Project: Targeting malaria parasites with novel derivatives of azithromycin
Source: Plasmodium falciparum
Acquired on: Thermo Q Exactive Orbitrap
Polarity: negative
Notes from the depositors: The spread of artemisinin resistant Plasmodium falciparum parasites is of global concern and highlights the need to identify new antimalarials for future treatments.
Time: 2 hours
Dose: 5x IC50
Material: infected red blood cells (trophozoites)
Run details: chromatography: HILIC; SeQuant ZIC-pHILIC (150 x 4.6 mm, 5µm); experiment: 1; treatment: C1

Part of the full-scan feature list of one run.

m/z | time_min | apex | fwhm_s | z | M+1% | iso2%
263.846 | 13.92 | 3.8e4 | 13 | - | - | -
595.807 | 13.92 | 3.7e4 | 7 | - | - | -
471.106 | 13.93 | 1.9e5 | 15 | 1 | 25 | -
529.064 | 13.93 | 6.1e4 | 14 | - | - | -
382.721 | 13.93 | 5.6e4 | 16 | - | - | -
479.889 | 13.93 | 5.4e4 | 21 | - | - | -
587.023 | 13.93 | 5.1e4 | 14 | - | - | -
646.979 | 13.93 | 4.2e4 | 10 | - | - | -
644.981 | 13.93 | 4.0e4 | 10 | - | - | -
479.853 | 13.93 | 3.7e4 | 7 | - | - | -
262.784 | 13.93 | 3.6e4 | 7 | - | - | -
507.082 | 13.95 | 2.9e5 | 15 | - | - | -
324.763 | 13.95 | 1.4e5 | 22 | - | - | -
509.080 | 13.95 | 1.2e5 | 14 | - | - | -
419.933 | 13.95 | 6.6e4 | 11 | - | - | -
320.092 | 13.95 | 6.1e4 | 16 | - | - | -
154.928 | 13.95 | 5.5e4 | 16 | - | - | -
98.980 | 13.95 | 4.8e4 | 11 | - | - | -
424.853 | 13.95 | 4.2e4 | 12 | - | - | -
98.959 | 13.95 | 4.2e4 | 11 | - | - | -
207.884 | 13.95 | 4.0e4 | 14 | - | - | -
432.767 | 13.95 | 3.9e4 | 4 | - | - | -
470.903 | 13.95 | 3.4e4 | 14 | - | - | -
387.152 | 13.95 | 3.4e4 | 9 | - | - | -
267.072 | 13.95 | 3.4e4 | 13 | - | - | -
203.890 | 13.97 | 5.6e4 | 15 | - | - | -
477.856 | 13.97 | 4.7e4 | 11 | - | - | -
96.922 | 13.98 | 2.8e5 | 22 | - | - | -
304.016 | 13.98 | 1.1e5 | 24 | - | - | -
440.680 | 13.98 | 4.5e4 | 13 | - | - | -
160.842 | 14.00 | 1.1e5 | 8 | - | - | -
162.839 | 14.00 | 1.1e5 | 7 | - | - | -
96.982 | 14.00 | 9.1e4 | 7 | - | - | -
374.213 | 14.00 | 5.8e4 | 11 | - | - | -
89.970 | 14.00 | 5.8e4 | 7 | - | - | -
480.815 | 14.00 | 4.2e4 | 11 | - | - | -
156.878 | 14.00 | 4.0e4 | 12 | - | - | -
525.904 | 14.00 | 3.5e4 | 15 | - | - | -
508.085 | 14.01 | 4.9e4 | 12 | - | - | -
366.130 | 14.01 | 4.8e4 | 11 | - | - | -
395.191 | 14.01 | 3.8e4 | 11 | - | - | -
419.897 | 14.01 | 3.7e4 | 11 | - | - | -
309.109 | 14.03 | 6.8e4 | 23 | - | - | -
472.900 | 14.03 | 5.8e4 | 14 | - | - | -
96.960 | 14.05 | 1.3e5 | 16 | - | - | -
306.014 | 14.05 | 8.6e4 | 18 | - | - | -
306.938 | 14.05 | 6.8e4 | 14 | - | - | -
467.945 | 14.05 | 5.8e4 | 20 | - | - | -
414.942 | 14.05 | 3.9e4 | 13 | - | - | -
412.945 | 14.05 | 3.9e4 | 13 | - | - | -
313.891 | 14.05 | 3.4e4 | 12 | - | - | -
130.889 | 14.06 | 1.5e5 | 22 | 1 | 8 | 37
200.932 | 14.06 | 1.2e5 | 20 | - | - | -
198.935 | 14.06 | 9.4e4 | 19 | - | - | -
87.973 | 14.06 | 9.3e4 | 20 | - | - | -
202.929 | 14.06 | 7.9e4 | 20 | - | - | -
474.898 | 14.06 | 4.5e4 | 15 | - | - | -
410.124 | 14.06 | 4.0e4 | 15 | - | - | -
437.179 | 14.06 | 3.5e4 | 13 | - | - | -
195.976 | 14.08 | 2.1e5 | 25 | - | - | -
96.976 | 14.08 | 1.3e5 | 24 | - | - | -
409.986 | 14.08 | 4.8e4 | 9 | - | - | -
286.772 | 14.08 | 4.2e4 | 7 | - | - | -
469.942 | 14.08 | 3.8e4 | 16 | - | - | -
366.893 | 14.08 | 3.7e4 | 3 | - | - | -
128.892 | 14.10 | 1.3e5 | 18 | - | - | -
144.870 | 14.10 | 1.0e5 | 19 | - | - | -
308.935 | 14.10 | 6.2e4 | 19 | - | - | -
130.902 | 14.10 | 5.3e4 | 12 | - | - | -
359.941 | 14.10 | 4.9e4 | 10 | - | - | -
407.989 | 14.10 | 3.7e4 | 7 | - | - | -
197.973 | 14.11 | 1.2e5 | 13 | - | - | -
146.867 | 14.11 | 1.0e5 | 22 | - | - | -
248.979 | 14.11 | 8.1e4 | 8 | - | - | -
301.983 | 14.11 | 7.3e4 | 9 | - | - | -
870.470 | 14.11 | 6.7e4 | 12 | - | - | -
257.078 | 14.11 | 5.9e4 | 11 | - | - | -
162.842 | 14.11 | 5.1e4 | 8 | - | - | -
361.938 | 14.11 | 5.0e4 | 8 | - | - | -
304.941 | 14.11 | 3.9e4 | 10 | - | - | -
248.054 | 14.13 | 2.5e5 | 40 | - | - | -
142.973 | 14.13 | 2.2e5 | 25 | - | - | -
193.979 | 14.13 | 1.5e5 | 20 | - | - | -
144.970 | 14.13 | 8.9e4 | 21 | - | - | -
303.980 | 14.13 | 6.6e4 | 7 | - | - | -
462.989 | 14.13 | 6.0e4 | 5 | - | - | -
125.946 | 14.13 | 6.0e4 | 22 | - | - | -
465.948 | 14.13 | 4.9e4 | 7 | - | - | -
354.986 | 14.13 | 4.8e4 | 8 | - | - | -
204.825 | 14.13 | 4.8e4 | 7 | - | - | -
130.051 | 14.14 | 2.7e5 | 13 | - | - | -
96.963 | 14.14 | 1.3e5 | 7 | - | - | -
168.025 | 14.14 | 1.2e5 | 12 | - | - | -
96.958 | 14.14 | 1.1e5 | 9 | - | - | -
196.065 | 14.14 | 1.0e5 | 25 | - | - | -
202.083 | 14.14 | 7.3e4 | 6 | - | - | -
241.012 | 14.14 | 6.2e4 | 5 | - | - | -
219.070 | 14.14 | 6.2e4 | 12 | - | - | -
418.112 | 14.16 | 1.1e5 | 5 | - | - | -
284.775 | 14.16 | 6.8e4 | 12 | - | - | -
140.976 | 14.17 | 2.5e5 | 22 | - | - | -
294.180 | 14.17 | 7.0e4 | 6 | - | - | -
128.905 | 14.17 | 6.7e4 | 10 | - | - | -
685.068 | 14.17 | 3.4e4 | 9 | - | - | -
540.053 | 14.17 | 3.4e4 | 6 | - | - | -
306.009 | 14.19 | 2.7e5 | 16 | - | - | -
89.970 | 14.19 | 8.6e4 | 11 | - | - | -
250.976 | 14.19 | 7.2e4 | 13 | - | - | -
310.077 | 14.19 | 7.2e4 | 14 | - | - | -
134.865 | 14.21 | 2.9e5 | 44 | - | - | -
663.086 | 14.21 | 2.7e5 | 13 | - | - | -
228.099 | 14.21 | 1.5e5 | 12 | - | - | -
219.035 | 14.21 | 1.3e5 | 9 | - | - | -
387.020 | 14.21 | 1.3e5 | 17 | - | - | -
559.894 | 14.21 | 1.0e5 | 6 | - | - | -
87.056 | 14.21 | 8.5e4 | 11 | - | - | -
171.077 | 14.21 | 3.9e4 | 17 | - | - | -
306.018 | 14.22 | 2.8e5 | 8 | - | - | -
196.054 | 14.22 | 2.8e5 | 14 | - | - | -
254.078 | 14.22 | 2.7e5 | 13 | - | - | -
561.890 | 14.22 | 1.6e5 | 14 | - | - | -
563.888 | 14.22 | 8.4e4 | 12 | - | - | -
108.902 | 14.22 | 4.0e4 | 25 | - | - | -
219.045 | 14.22 | 3.9e4 | 8 | - | - | -
539.147 | 14.22 | 3.7e4 | 19 | - | - | -
96.963 | 14.25 | 1.6e5 | 18 | - | - | -
501.935 | 14.25 | 1.6e5 | 17 | - | - | -
136.863 | 14.25 | 1.5e5 | 19 | - | - | -
215.011 | 14.25 | 1.4e5 | 25 | - | - | -
619.850 | 14.25 | 1.0e5 | 9 | - | - | -
100.971 | 14.25 | 8.2e4 | 16 | - | - | -
517.164 | 14.25 | 4.3e4 | 13 | - | - | -
635.142 | 14.27 | 2.9e5 | 9 | 1 | 32 | -
708.297 | 14.27 | 1.3e5 | 12 | - | - | -
679.105 | 14.27 | 1.0e5 | 8 | - | - | -
160.007 | 14.27 | 8.4e4 | 7 | - | - | -
447.971 | 14.27 | 5.7e4 | 24 | - | - | -
87.054 | 14.27 | 4.4e4 | 13 | - | - | -
167.837 | 14.29 | 2.8e5 | 18 | - | - | -
164.837 | 14.29 | 2.8e5 | 4 | - | - | -
171.831 | 14.29 | 2.6e5 | 17 | - | - | -
613.160 | 14.29 | 2.6e5 | 9 | - | - | -
306.029 | 14.29 | 2.5e5 | 13 | - | - | -
503.932 | 14.29 | 1.9e5 | 17 | - | - | -
210.088 | 14.29 | 1.6e5 | 15 | - | - | -
166.835 | 14.29 | 1.1e5 | 6 | - | - | -
197.056 | 14.29 | 9.3e4 | 9 | - | - | -
362.121 | 14.29 | 9.2e4 | 10 | - | - | -
715.082 | 14.29 | 5.0e4 | 8 | - | - | -
173.829 | 14.29 | 4.3e4 | 18 | - | - | -
167.023 | 14.29 | 3.8e4 | 14 | - | - | -
344.031 | 14.29 | 3.6e4 | 18 | - | - | -
657.123 | 14.30 | 2.4e5 | 9 | - | - | -
96.922 | 14.30 | 2.1e5 | 13 | - | - | -
143.046 | 14.30 | 2.1e5 | 13 | - | - | -
215.067 | 14.30 | 1.0e5 | 17 | - | - | -
737.064 | 14.30 | 9.5e4 | 9 | - | - | -
390.039 | 14.30 | 7.0e4 | 9 | - | - | -
260.088 | 14.30 | 6.9e4 | 12 | - | - | -
215.005 | 14.30 | 6.2e4 | 14 | - | - | -
92.925 | 14.30 | 5.2e4 | 19 | - | - | -
284.775 | 14.30 | 4.1e4 | 14 | - | - | -
288.121 | 14.30 | 3.7e4 | 8 | - | - | -
306.124 | 14.32 | 2.8e5 | 13 | - | - | -
274.105 | 14.32 | 2.4e5 | 12 | - | - | -
211.076 | 14.32 | 2.2e5 | 16 | - | - | -
98.974 | 14.32 | 2.0e5 | 11 | - | - | -
505.929 | 14.32 | 9.5e4 | 6 | - | - | -
377.086 | 14.32 | 8.7e4 | 10 | - | - | -
489.143 | 14.32 | 8.6e4 | 13 | - | - | -
421.995 | 14.32 | 4.0e4 | 12 | - | - | -
98.955 | 14.32 | 3.8e4 | 24 | - | - | -
302.100 | 14.33 | 2.2e5 | 12 | - | - | -
306.106 | 14.33 | 2.0e5 | 7 | - | - | -
202.928 | 14.33 | 6.1e4 | 5 | - | - | -
99.056 | 14.33 | 3.8e4 | 16 | - | - | -
112.986 | 14.35 | 2.0e5 | 28 | - | - | -
156.025 | 14.35 | 1.4e5 | 10 | - | - | -
496.241 | 14.35 | 1.3e5 | 9 | - | - | -
547.101 | 14.35 | 1.1e5 | 10 | - | - | -
402.200 | 14.35 | 1.1e5 | 7 | - | - | -
395.906 | 14.35 | 9.3e4 | 12 | - | - | -
178.007 | 14.35 | 5.7e4 | 10 | - | - | -
627.042 | 14.36 | 7.8e4 | 8 | - | - | -
142.910 | 14.36 | 7.0e4 | 5 | - | - | -
629.038 | 14.36 | 7.0e4 | 8 | - | - | -
451.867 | 14.38 | 1.2e5 | 10 | - | - | -
569.082 | 14.38 | 8.7e4 | 8 | - | - | -
337.947 | 14.38 | 6.5e4 | 6 | - | - | -
162.843 | 14.38 | 5.4e4 | 7 | - | - | -
245.043 | 14.40 | 2.8e5 | 13 | - | - | -
393.909 | 14.40 | 1.9e5 | 11 | - | - | -
176.010 | 14.40 | 1.5e5 | 11 | - | - | -
333.953 | 14.40 | 1.4e5 | 11 | - | - | -
140.913 | 14.40 | 1.0e5 | 10 | - | - | -
250.093 | 14.40 | 9.6e4 | 9 | - | - | -
532.218 | 14.40 | 9.5e4 | 11 | - | - | -
449.870 | 14.40 | 8.9e4 | 6 | - | - | -
149.009 | 14.40 | 8.5e4 | 15 | - | - | -
453.864 | 14.40 | 8.5e4 | 9 | - | - | -
136.878 | 14.40 | 7.6e4 | 11 | - | - | -
415.230 | 14.40 | 6.8e4 | 5 | - | - | -
138.875 | 14.40 | 6.7e4 | 10 | - | - | -
214.993 | 14.40 | 6.0e4 | 8 | - | - | -
98.978 | 14.40 | 5.4e4 | 18 | - | - | -
237.125 | 14.41 | 8.2e4 | 10 | - | - | -
509.826 | 14.41 | 7.0e4 | 9 | - | - | -
417.181 | 14.41 | 6.0e4 | 6 | - | - | -
173.046 | 14.41 | 5.9e4 | 11 | - | - | -
517.019 | 14.41 | 5.9e4 | 6 | - | - | -
233.114 | 14.41 | 5.3e4 | 9 | - | - | -
170.046 | 14.41 | 5.2e4 | 14 | - | - | -
685.002 | 14.41 | 5.1e4 | 8 | - | - | -
182.059 | 14.43 | 2.6e5 | 15 | - | - | -
110.985 | 14.43 | 2.5e5 | 11 | - | - | -
391.911 | 14.43 | 1.3e5 | 9 | - | - | -
247.040 | 14.43 | 1.2e5 | 14 | - | - | -
277.991 | 14.43 | 9.0e4 | 8 | - | - | -
146.962 | 14.43 | 8.0e4 | 7 | - | - | -
189.052 | 14.43 | 6.6e4 | 25 | - | - | -
119.947 | 14.43 | 5.8e4 | 6 | - | - | -
559.236 | 14.43 | 5.7e4 | 7 | - | - | -
122.985 | 14.43 | 4.7e4 | 9 | - | - | -
335.950 | 14.44 | 1.9e5 | 10 | - | - | -
190.039 | 14.44 | 1.9e5 | 13 | - | - | -
275.994 | 14.44 | 1.4e5 | 11 | - | - | -
192.036 | 14.44 | 7.9e4 | 9 | - | - | -
154.928 | 14.44 | 6.4e4 | 15 | - | - | -
187.098 | 14.44 | 5.3e4 | 15 | - | - | -
421.930 | 14.44 | 4.7e4 | 8 | - | - | -
519.017 | 14.44 | 4.6e4 | 8 | - | - | -
423.152 | 14.46 | 1.8e5 | 16 | - | - | -
260.980 | 14.46 | 1.7e5 | 13 | - | - | -
96.981 | 14.46 | 9.8e4 | 8 | - | - | -
212.021 | 14.46 | 9.0e4 | 11 | - | - | -
96.964 | 14.46 | 8.9e4 | 7 | - | - | -
132.030 | 14.46 | 7.0e4 | 10 | - | - | -
171.006 | 14.46 | 6.7e4 | 5 | - | - | -
210.932 | 14.46 | 6.0e4 | 10 | - | - | -
170.833 | 14.46 | 5.5e4 | 5 | - | - | -
384.056 | 14.46 | 4.7e4 | 9 | - | - | -
126.904 | 14.46 | 4.4e4 | 8 | - | - | -
152.012 | 14.46 | 4.3e4 | 9 | - | - | -
187.061 | 14.46 | 4.1e4 | 8 | - | - | -
203.056 | 14.46 | 3.9e4 | 10 | - | - | -
329.153 | 14.47 | 2.9e5 | 24 | 1 | 20 | 34
161.046 | 14.47 | 2.4e5 | 33 | - | - | -
258.982 | 14.47 | 1.8e5 | 12 | - | - | -
130.957 | 14.47 | 1.1e5 | 9 | - | - | -
248.078 | 14.47 | 1.1e5 | 9 | - | - | -
236.105 | 14.47 | 7.2e4 | 6 | - | - | -
219.046 | 14.47 | 6.9e4 | 9 | - | - | -
221.155 | 14.47 | 6.0e4 | 6 | - | - | -
189.077 | 14.47 | 5.7e4 | 9 | - | - | -
939.643 | 14.47 | 4.8e4 | 8 | - | - | -
326.095 | 14.47 | 4.6e4 | 4 | - | - | -
132.954 | 14.47 | 4.5e4 | 9 | - | - | -
243.062 | 14.49 | 1.4e5 | 9 | - | - | -
98.974 | 14.49 | 1.3e5 | 9 | - | - | -
175.061 | 14.49 | 1.1e5 | 52 | - | - | -
387.071 | 14.49 | 6.8e4 | 9 | - | - | -
205.072 | 14.49 | 6.5e4 | 8 | - | - | -
171.066 | 14.49 | 6.4e4 | 7 | - | - | -
445.029 | 14.49 | 6.0e4 | 8 | - | - | -
134.918 | 14.49 | 5.8e4 | 9 | - | - | -
122.907 | 14.49 | 5.7e4 | 10 | - | - | -
401.860 | 14.49 | 5.5e4 | 6 | - | - | -
384.993 | 14.49 | 5.4e4 | 7 | - | - | -
154.933 | 14.49 | 5.3e4 | 12 | - | - | -
250.835 | 14.49 | 4.7e4 | 7 | - | - | -
319.922 | 14.49 | 4.3e4 | 5 | - | - | -
201.802 | 14.51 | 1.7e5 | 7 | - | - | -
145.051 | 14.51 | 1.2e5 | 21 | - | - | -
214.884 | 14.51 | 1.1e5 | 9 | - | - | -
212.887 | 14.51 | 1.1e5 | 9 | - | - | -
136.892 | 14.51 | 1.0e5 | 13 | - | - | -
193.018 | 14.51 | 9.2e4 | 9 | - | - | -
96.977 | 14.51 | 7.3e4 | 6 | - | - | -
399.862 | 14.51 | 6.4e4 | 5 | - | - | -
191.056 | 14.51 | 5.9e4 | 9 | - | - | -
192.876 | 14.51 | 4.6e4 | 8 | - | - | -
216.881 | 14.51 | 4.6e4 | 4 | - | - | -
168.944 | 14.51 | 4.4e4 | 10 | - | - | -
321.919 | 14.51 | 3.9e4 | 6 | - | - | -
447.027 | 14.51 | 3.8e4 | 6 | - | - | -
283.945 | 14.52 | 1.8e5 | 9 | - | - | -
327.034 | 14.52 | 1.4e5 | 10 | - | - | -
341.904 | 14.52 | 8.5e4 | 7 | - | - | -
343.901 | 14.52 | 7.7e4 | 8 | - | - | -
371.219 | 14.52 | 7.2e4 | 13 | - | - | -
132.921 | 14.52 | 7.1e4 | 8 | - | - | -
165.039 | 14.52 | 6.5e4 | 12 | - | - | -
115.004 | 14.52 | 5.9e4 | 8 | - | - | -
96.982 | 14.52 | 5.8e4 | 5 | - | - | -
597.387 | 14.52 | 5.1e4 | 7 | - | - | -
345.897 | 14.52 | 3.9e4 | 4 | - | - | -
228.052 | 14.54 | 1.4e5 | 12 | - | - | -
305.119 | 14.54 | 1.0e5 | 11 | - | - | -
305.052 | 14.54 | 9.7e4 | 9 | - | - | -
319.032 | 14.54 | 8.9e4 | 9 | - | - | -
476.959 | 14.54 | 4.8e4 | 7 | - | - | -
190.879 | 14.54 | 4.7e4 | 6 | - | - | -
424.155 | 14.54 | 4.7e4 | 11 | - | - | -
184.020 | 14.54 | 4.2e4 | 9 | - | - | -
159.066 | 14.54 | 4.2e4 | 20 | - | - | -
184.062 | 14.54 | 4.1e4 | 11 | - | - | -
159.030 | 14.54 | 3.9e4 | 14 | - | - | -
182.023 | 14.55 | 1.5e5 | 10 | - | - | -
285.942 | 14.55 | 1.5e5 | 9 | - | - | -
261.963 | 14.55 | 1.1e5 | 10 | - | - | -
263.960 | 14.55 | 7.5e4 | 10 | - | - | -
329.112 | 14.55 | 6.3e4 | 13 | - | - | -
270.079 | 14.55 | 4.6e4 | 11 | - | - | -
154.037 | 14.55 | 4.2e4 | 13 | - | - | -
518.051 | 14.55 | 4.0e4 | 7 | - | - | -
454.977 | 14.57 | 6.8e4 | 4 | - | - | -
415.093 | 14.57 | 6.8e4 | 6 | - | - | -
474.962 | 14.57 | 6.5e4 | 6 | - | - | -
198.892 | 14.57 | 6.2e4 | 7 | - | - | -
535.291 | 14.57 | 5.0e4 | 14 | - | - | -
305.087 | 14.57 | 4.8e4 | 6 | - | - | -
241.960 | 14.57 | 4.5e4 | 5 | - | - | -
419.001 | 14.57 | 4.3e4 | 5 | - | - | -
200.889 | 14.57 | 4.2e4 | 4 | - | - | -
397.019 | 14.57 | 4.2e4 | 8 | - | - | -
555.052 | 14.57 | 3.7e4 | 5 | - | - | -
395.022 | 14.58 | 1.3e5 | 7 | - | - | -
280.020 | 14.58 | 6.6e4 | 10 | - | - | -
496.070 | 14.58 | 6.5e4 | 6 | - | - | -
452.980 | 14.58 | 6.0e4 | 6 | - | - | -
564.056 | 14.58 | 5.9e4 | 8 | - | - | -
495.133 | 14.58 | 4.8e4 | 4 | - | - | -
227.971 | 14.58 | 3.9e4 | 11 | - | - | -
464.192 | 14.58 | 3.7e4 | 10 | - | - | -
417.004 | 14.60 | 1.1e5 | 8 | - | - | -
586.038 | 14.60 | 8.2e4 | 6 | - | - | -
265.980 | 14.60 | 7.2e4 | 6 | - | - | -
539.158 | 14.60 | 6.8e4 | 5 | - | - | -
301.115 | 14.60 | 5.2e4 | 12 | - | - | -
561.142 | 14.60 | 4.6e4 | 8 | - | - | -
620.123 | 14.60 | 4.1e4 | 10 | - | - | -
598.142 | 14.60 | 4.0e4 | 9 | - | - | -
375.038 | 14.60 | 3.9e4 | 7 | - | - | -
229.083 | 14.60 | 3.7e4 | 12 | - | - | -
135.895 | 14.60 | 3.5e4 | 11 | - | - | -
146.055 | 14.62 | 2.1e5 | 15 | - | - | -
142.917 | 14.62 | 1.2e5 | 26 | - | - | -
373.040 | 14.62 | 1.1e5 | 8 | - | - | -
423.030 | 14.62 | 1.1e5 | 29 | - | - | -
161.057 | 14.62 | 1.0e5 | 15 | - | - | -
629.128 | 14.62 | 8.7e4 | 9 | - | - | -
89.024 | 14.62 | 8.6e4 | 8 | - | - | -
517.176 | 14.62 | 6.6e4 | 6 | - | - | -
231.023 | 14.62 | 6.5e4 | 14 | - | - | -
180.926 | 14.62 | 5.3e4 | 9 | - | - | -
219.978 | 14.62 | 3.7e4 | 9 | - | - | -
383.104 | 14.62 | 3.7e4 | 9 | - | - | -
321.130 | 14.63 | 9.0e4 | 14 | - | - | -
274.141 | 14.63 | 8.1e4 | 13 | - | - | -
430.108 | 14.63 | 3.9e4 | 6 | - | - | -
460.093 | 14.65 | 1.8e5 | 11 | 1 | 11 | -
607.146 | 14.65 | 1.0e5 | 10 | 1 | 21 | -
225.972 | 14.65 | 5.1e4 | 5 | - | - | -
576.161 | 14.65 | 4.1e4 | 11 | - | - | -
168.050 | 14.65 | 4.0e4 | 6 | - | - | -
757.424 | 14.66 | 1.6e5 | 25 | 1 | 46 | 108
497.094 | 14.66 | 1.5e5 | 14 | 1 | 22 | -
357.134 | 14.66 | 1.5e5 | 12 | - | - | -
475.112 | 14.66 | 1.2e5 | 12 | - | - | -
140.919 | 14.66 | 9.8e4 | 31 | - | - | -
284.268 | 14.66 | 6.8e4 | 92 | - | - | -
122.033 | 14.66 | 6.0e4 | 31 | - | - | -
691.103 | 14.66 | 5.7e4 | 9 | - | - | -
103.999 | 14.66 | 4.7e4 | 12 | - | - | -
597.250 | 14.66 | 4.7e4 | 6 | - | - | -
244.023 | 14.66 | 4.2e4 | 11 | - | - | -
454.083 | 14.66 | 4.1e4 | 10 | - | - | -
87.009 | 14.66 | 3.7e4 | 7 | - | - | -
478.099 | 14.66 | 3.6e4 | 7 | - | - | -
697.115 | 14.68 | 1.6e5 | 10 | - | - | -
382.100 | 14.68 | 1.6e5 | 11 | - | - | -
719.097 | 14.68 | 8.3e4 | 10 | - | - | -
157.051 | 14.68 | 5.3e4 | 12 | - | - | -
619.232 | 14.68 | 3.7e4 | 7 | - | - | -
798.162 | 14.68 | 3.5e4 | 6 | - | - | -
147.043 | 14.70 | 1.8e5 | 12 | - | - | -
331.055 | 14.70 | 1.5e5 | 10 | - | - | -
675.133 | 14.70 | 1.4e5 | 10 | 1 | 30 | -
522.069 | 14.70 | 1.1e5 | 10 | - | - | -
526.169 | 14.70 | 9.9e4 | 9 | - | - | -
550.061 | 14.70 | 9.0e4 | 9 | - | - | -
480.102 | 14.70 | 7.2e4 | 7 | - | - | -
653.150 | 14.70 | 6.9e4 | 10 | - | - | -
669.120 | 14.70 | 3.9e4 | 5 | - | - | -
585.164 | 14.70 | 3.8e4 | 5 | - | - | -
617.356 | 14.71 | 1.7e5 | 15 | - | - | -
375.018 | 14.71 | 1.3e5 | 11 | - | - | -
184.002 | 14.71 | 1.1e5 | 12 | - | - | -
500.086 | 14.71 | 8.7e4 | 10 | - | - | -
548.151 | 14.71 | 7.6e4 | 9 | - | - | -
